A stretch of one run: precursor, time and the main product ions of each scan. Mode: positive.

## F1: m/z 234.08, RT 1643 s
strong (>30%): 128.954 144.993 234.077
medium (5-30%): 57.071 88.023 112.074 129.022 205.123
weak (<5%): 62.091 86.010

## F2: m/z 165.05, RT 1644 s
strong (>30%): 119.020 142.035
medium (5-30%): 62.983 101.009 137.030 143.038 160.046
weak (<5%): 64.062 137.070 146.822

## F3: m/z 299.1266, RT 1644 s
strong (>30%): 130.939 187.002
medium (5-30%): 153.014 243.065
weak (<5%): 57.071 60.055 91.963 240.796 240.827

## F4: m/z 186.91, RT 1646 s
strong (>30%): 88.022 181.029 186.913
medium (5-30%): 83.086 105.049 128.954 142.069 163.019
weak (<5%): 130.939

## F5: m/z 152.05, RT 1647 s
strong (>30%): 152.048
medium (5-30%): 58.066 59.074
weak (<5%): 134.113

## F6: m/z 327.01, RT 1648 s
strong (>30%): 98.985 174.993
medium (5-30%): 251.000

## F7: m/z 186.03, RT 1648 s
strong (>30%): 88.022 163.019 181.029
medium (5-30%): 83.086 128.954
weak (<5%): 121.008

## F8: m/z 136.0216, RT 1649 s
strong (>30%): 136.022
weak (<5%): 62.983 100.036

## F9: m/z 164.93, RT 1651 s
strong (>30%): 142.035 164.931
medium (5-30%): 62.983 119.020 160.046
weak (<5%): 66.994 82.918 124.026 137.030 152.160

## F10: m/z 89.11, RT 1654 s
strong (>30%): 70.066 72.045 72.082
medium (5-30%): 71.069

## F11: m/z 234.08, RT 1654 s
strong (>30%): 128.954 144.994 234.077
medium (5-30%): 70.073 88.022 112.074 149.060 205.123

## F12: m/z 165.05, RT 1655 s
strong (>30%): 119.019 142.035
medium (5-30%): 62.983 160.046
weak (<5%): 79.032 137.060 138.855 143.037

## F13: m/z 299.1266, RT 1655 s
strong (>30%): 130.939 187.002
medium (5-30%): 153.013 243.065
weak (<5%): 57.071 67.994 121.029 180.870

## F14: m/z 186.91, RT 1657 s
strong (>30%): 88.022
medium (5-30%): 83.086 128.954 130.939 163.019 181.029 186.912

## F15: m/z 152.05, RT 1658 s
strong (>30%): 152.048
medium (5-30%): 58.066 59.074
weak (<5%): 61.996 62.963 88.107 89.061

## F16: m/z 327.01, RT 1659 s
strong (>30%): 98.985 174.993
medium (5-30%): 251.002

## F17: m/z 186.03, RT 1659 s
strong (>30%): 88.022 163.019 181.029
medium (5-30%): 83.086 128.954 130.939
weak (<5%): 73.022 138.056

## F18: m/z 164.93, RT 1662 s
strong (>30%): 142.035 164.931
medium (5-30%): 62.983 119.019 160.046
weak (<5%): 101.009 103.942 124.025 137.030

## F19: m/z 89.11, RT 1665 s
strong (>30%): 70.066 72.045 72.082
medium (5-30%): 71.070

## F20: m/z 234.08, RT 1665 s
strong (>30%): 128.954 144.994 234.077
medium (5-30%): 88.023 112.074 149.060 205.123
weak (<5%): 60.089 116.046

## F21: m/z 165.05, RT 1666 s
strong (>30%): 119.020 142.036
medium (5-30%): 62.983 124.024 137.030 143.037 160.046
weak (<5%): 70.013 144.055 145.036

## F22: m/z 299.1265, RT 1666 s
strong (>30%): 130.939 187.002
medium (5-30%): 57.071 153.014 243.065
weak (<5%): 110.869 279.692

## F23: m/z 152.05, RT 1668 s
strong (>30%): 152.048
medium (5-30%): 58.066 59.074
weak (<5%): 99.119 107.086

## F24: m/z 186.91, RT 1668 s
strong (>30%): 88.022
medium (5-30%): 83.087 128.954 130.939 163.019 181.029 186.913

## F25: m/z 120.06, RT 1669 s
strong (>30%): 120.056
weak (<5%): 56.963 57.037 63.994 91.055

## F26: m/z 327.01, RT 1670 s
strong (>30%): 98.985 174.993
medium (5-30%): 251.001

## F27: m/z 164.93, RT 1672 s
strong (>30%): 142.036 164.931
medium (5-30%): 62.983 119.019 160.046
weak (<5%): 91.027 124.025 137.030 143.037

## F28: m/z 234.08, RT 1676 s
strong (>30%): 128.954 144.993 234.077
medium (5-30%): 112.074 149.060 195.927 205.123
weak (<5%): 50.039

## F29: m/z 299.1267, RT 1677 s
strong (>30%): 130.939 187.002
medium (5-30%): 153.014 243.064

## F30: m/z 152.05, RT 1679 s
strong (>30%): 152.048
medium (5-30%): 58.066 59.074
weak (<5%): 51.911 107.086

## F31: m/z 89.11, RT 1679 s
strong (>30%): 70.066 72.045 72.082
medium (5-30%): 71.070

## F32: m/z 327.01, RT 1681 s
strong (>30%): 98.985 174.993
medium (5-30%): 251.001

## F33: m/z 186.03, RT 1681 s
strong (>30%): 88.022 163.019 181.029
medium (5-30%): 83.086 128.954
weak (<5%): 105.049 130.939 138.056 142.069

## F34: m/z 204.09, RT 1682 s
strong (>30%): 149.024 204.087
medium (5-30%): 57.071 158.082
weak (<5%): 70.066 106.051 114.056 133.051 157.051 186.913

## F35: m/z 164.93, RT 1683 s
strong (>30%): 142.035 164.931
medium (5-30%): 62.983 119.020 137.030 160.046
weak (<5%): 53.974 55.930

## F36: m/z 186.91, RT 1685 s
strong (>30%): 88.022 163.018 181.029
medium (5-30%): 83.087 128.954 186.913
weak (<5%): 105.048 130.939 142.069

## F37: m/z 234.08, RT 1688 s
strong (>30%): 128.954 144.993 234.077
medium (5-30%): 81.982 88.022 112.074 149.061 205.123

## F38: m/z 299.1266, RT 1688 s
strong (>30%): 130.939 187.002
medium (5-30%): 57.071 153.014 243.064
weak (<5%): 52.030 212.854

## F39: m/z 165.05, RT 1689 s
strong (>30%): 119.020 142.035
medium (5-30%): 62.983 137.030 143.037 160.047
weak (<5%): 84.105

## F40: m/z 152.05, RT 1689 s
strong (>30%): 152.048
medium (5-30%): 58.066 59.074
weak (<5%): 60.077 89.060 134.061

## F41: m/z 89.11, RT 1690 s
strong (>30%): 70.066 72.045 72.082
medium (5-30%): 71.069

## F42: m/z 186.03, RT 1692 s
strong (>30%): 88.022 163.019 181.029
medium (5-30%): 83.086 128.954
weak (<5%): 105.058 142.069

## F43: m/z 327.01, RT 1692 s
strong (>30%): 98.985 174.993
medium (5-30%): 251.001
weak (<5%): 116.995 128.953

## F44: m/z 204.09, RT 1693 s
strong (>30%): 149.024 204.088
medium (5-30%): 57.071 157.051 158.082 181.029
weak (<5%): 126.056 144.066 186.914

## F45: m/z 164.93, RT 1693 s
strong (>30%): 142.036 164.931
medium (5-30%): 62.983 119.020 137.030 160.046
weak (<5%): 61.980 79.979 101.009 112.151

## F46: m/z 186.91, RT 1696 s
strong (>30%): 88.022 163.019 181.029
medium (5-30%): 83.086 128.954 142.069 186.912
weak (<5%): 105.049 130.939

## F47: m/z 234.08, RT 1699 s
strong (>30%): 128.954 144.994 234.077
medium (5-30%): 110.996 112.074 179.107 205.123
weak (<5%): 69.032 141.182

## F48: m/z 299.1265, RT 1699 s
strong (>30%): 130.939 187.002
medium (5-30%): 57.071 153.014 243.065
weak (<5%): 111.998 114.963 126.111 184.156 212.838 280.255

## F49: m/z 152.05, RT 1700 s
strong (>30%): 152.048
medium (5-30%): 58.066 59.074
weak (<5%): 84.098 88.107 89.061 100.135

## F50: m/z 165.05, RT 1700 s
strong (>30%): 62.983 119.020 142.036
medium (5-30%): 64.076 137.030 160.046
weak (<5%): 69.069 94.985

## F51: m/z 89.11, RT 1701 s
strong (>30%): 70.066 72.045 72.082
medium (5-30%): 71.070

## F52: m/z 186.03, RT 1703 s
strong (>30%): 88.022 163.019 181.029
weak (<5%): 83.086 128.954 130.939

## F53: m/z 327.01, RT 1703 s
strong (>30%): 98.985 174.993
medium (5-30%): 251.000

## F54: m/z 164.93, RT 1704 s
strong (>30%): 142.036 164.931
medium (5-30%): 62.983 119.019 160.046
weak (<5%): 101.995 124.025 137.030

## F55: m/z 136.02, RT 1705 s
strong (>30%): 136.022
weak (<5%): 52.103 53.240 63.171 63.353 73.066 73.460 97.453

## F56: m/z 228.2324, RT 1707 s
strong (>30%): 228.233
medium (5-30%): 83.087 114.962 128.954

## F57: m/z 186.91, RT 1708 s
strong (>30%): 88.022 163.019 181.029
medium (5-30%): 83.086 130.939 142.069 186.912
weak (<5%): 105.049 128.954

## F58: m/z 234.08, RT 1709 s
strong (>30%): 128.954 144.994 234.077
medium (5-30%): 112.074 149.060 205.124
weak (<5%): 65.898 91.921 160.958

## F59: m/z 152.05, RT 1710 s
strong (>30%): 152.048
medium (5-30%): 58.066 59.074
weak (<5%): 70.966 88.106 89.122

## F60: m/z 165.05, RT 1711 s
strong (>30%): 119.020 142.036
medium (5-30%): 62.983 137.030 160.046
weak (<5%): 57.023 93.927 125.107

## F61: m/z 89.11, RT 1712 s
strong (>30%): 70.066 72.045 72.082
medium (5-30%): 71.069

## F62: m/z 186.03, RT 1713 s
strong (>30%): 88.022 163.019 181.029
medium (5-30%): 83.086 128.954
weak (<5%): 130.939 138.056 182.033

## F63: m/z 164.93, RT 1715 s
strong (>30%): 142.036 164.931
medium (5-30%): 62.983 119.019 160.046
weak (<5%): 73.996 92.026 115.851 128.856 143.037

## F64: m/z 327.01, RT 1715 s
strong (>30%): 98.985 174.993
medium (5-30%): 251.001

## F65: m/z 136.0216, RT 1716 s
strong (>30%): 136.022
weak (<5%): 54.543 63.764 66.502 68.133 70.658 94.598 105.827 110.372 114.300

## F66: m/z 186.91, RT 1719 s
strong (>30%): 88.022 163.019 181.029
medium (5-30%): 83.087 130.939 186.912
weak (<5%): 128.954 182.033

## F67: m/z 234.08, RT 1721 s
strong (>30%): 128.954 144.994 234.077
medium (5-30%): 88.022 112.074 149.061 194.071 205.123
weak (<5%): 75.895 155.925 204.212 205.773

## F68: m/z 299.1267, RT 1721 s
strong (>30%): 130.939 187.002
medium (5-30%): 57.071 150.847 153.014 197.930 243.064
weak (<5%): 58.048 108.123 120.990 159.119

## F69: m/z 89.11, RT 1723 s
strong (>30%): 70.066 72.045 72.082
medium (5-30%): 71.070

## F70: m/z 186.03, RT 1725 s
strong (>30%): 88.022 163.019 181.029
medium (5-30%): 83.087 128.955
weak (<5%): 139.019

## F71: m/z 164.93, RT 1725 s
strong (>30%): 142.035 164.931
medium (5-30%): 62.983 119.020 137.030 160.046
weak (<5%): 124.025

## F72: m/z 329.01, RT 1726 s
strong (>30%): 98.985 174.993
medium (5-30%): 176.990 251.001 252.998

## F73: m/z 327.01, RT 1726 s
strong (>30%): 98.985 174.993
medium (5-30%): 251.001

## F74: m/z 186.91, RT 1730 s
strong (>30%): 88.022 163.019 181.029 186.913
medium (5-30%): 83.087 128.954 130.939
weak (<5%): 142.069

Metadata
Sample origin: Rhodospirillales_bacterium
Instrument: Q Exactive
Preparation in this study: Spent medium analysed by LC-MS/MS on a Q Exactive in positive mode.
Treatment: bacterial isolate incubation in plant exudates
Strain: URHD0017
Method: Q Exactive, positive mode, LC-MS/MS
Material: spent medium
Data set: Avena isolates exudates uptake
Repository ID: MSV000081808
